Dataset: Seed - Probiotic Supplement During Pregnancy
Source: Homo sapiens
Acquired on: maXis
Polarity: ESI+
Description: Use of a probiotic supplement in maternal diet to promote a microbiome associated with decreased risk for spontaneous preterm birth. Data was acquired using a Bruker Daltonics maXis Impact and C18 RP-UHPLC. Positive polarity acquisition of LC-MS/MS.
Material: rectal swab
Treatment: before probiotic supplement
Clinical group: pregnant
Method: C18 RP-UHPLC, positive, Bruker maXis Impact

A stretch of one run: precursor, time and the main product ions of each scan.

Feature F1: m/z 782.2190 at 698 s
200.9528	40
226.9517	92
313.2001	28
380.2440	34
438.2877	26
467.3116	39
496.8334	33
505.3333	38
525.3490	37
554.3686	33
612.4141	26
686.8034	58
687.1347	63
764.5299	100
764.8521	61
778.5033	26
778.8677	31

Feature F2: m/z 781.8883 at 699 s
216.9274	48
409.2634	70
438.2798	81
447.2940	77
496.3319	49
525.3452	77
583.3919	91
583.8921	48
621.4123	55
670.9533	48
686.8055	90
687.1398	71
687.4721	51
737.5043	61
764.5438	57
778.8685	100
779.2068	43

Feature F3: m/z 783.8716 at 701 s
782.8705	1
783.1922	1
783.3492	1
783.5374	82
783.8721	100
784.0211	1
784.2066	69

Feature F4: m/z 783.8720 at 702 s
783.1963	1
783.5365	79
783.7388	1
783.8712	100
783.9984	1
784.0768	1
784.2060	71

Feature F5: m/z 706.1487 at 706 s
90.9796	4
115.9638	2
129.9891	5
158.9652	6
216.9205	3
226.9514	11
227.9516	2
356.0702	3
686.8021	34
687.1325	27
687.4698	20
687.7974	3
706.1464	100

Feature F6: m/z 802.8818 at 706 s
129.9917	4
158.9661	5
216.9226	7
226.9494	11
686.8102	3
687.1357	4
783.5375	94
783.8712	100
783.9866	3
784.2056	75
784.4149	3
784.5397	36
784.8709	17
785.2214	5
802.8841	46

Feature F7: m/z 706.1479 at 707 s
90.9786	3
99.0815	2
107.9695	1
115.9642	2
129.9867	2
200.9544	3
216.9252	3
226.9533	8
265.9667	2
365.1317	3
686.8022	12
687.1345	22
687.4668	9
687.8005	4
688.1355	2
706.1455	100

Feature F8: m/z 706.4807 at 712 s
129.9891	1
158.9666	1
216.9294	1
226.9531	3
265.9610	1
337.1001	1
365.1428	1
686.8032	2
687.1469	2
687.4738	1
701.2703	1
706.4826	100

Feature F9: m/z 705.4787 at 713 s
90.9772	19
115.9644	12
129.9883	13
158.9648	20
216.9238	21
226.9502	25
227.9528	13
236.9888	12
265.9639	25
355.0666	13
362.9249	12
365.1381	13
467.3097	16
686.8018	28
687.1304	14
687.4703	21
691.5853	10
701.6188	12
705.4783	100

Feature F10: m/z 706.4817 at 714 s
158.9676	1
200.9534	1
216.9230	1
218.9225	1
226.9520	1
365.1422	1
686.8029	1
687.4765	1
706.4814	100

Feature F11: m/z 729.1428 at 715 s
129.9894	8
158.9679	15
226.9503	12
685.4272	15
686.4534	8
686.7988	5
687.1357	10
687.4589	6
706.1509	65
706.4790	100
706.5665	6
706.8150	44
707.1497	16
707.4941	9
707.8163	6
726.4291	6

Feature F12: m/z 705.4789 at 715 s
90.9789	26
129.9900	23
158.9641	54
184.9810	14
226.9549	46
265.9611	28
362.9290	17
365.1385	36
389.2455	14
438.8014	18
679.4683	16
687.1339	20
705.4692	100

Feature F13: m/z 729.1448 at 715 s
64.9809	7
90.9780	6
129.9880	7
200.9521	7
226.9509	21
265.9618	7
685.4365	15
686.4249	5
706.1481	72
706.3797	6
706.4816	100
706.8142	37
707.1501	29
707.4874	12
707.8135	12
725.8282	10

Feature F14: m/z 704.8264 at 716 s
129.9892	54
216.9232	34
226.9511	100
265.9632	34
380.7545	23
409.2640	30
496.8390	25
526.3544	28
687.1356	21

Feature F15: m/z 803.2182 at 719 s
226.9511	6
294.9391	2
706.4739	3
706.8245	2
783.5337	55
783.8682	55
784.2085	48
784.5400	17
784.8899	8
785.2078	4
803.2160	100
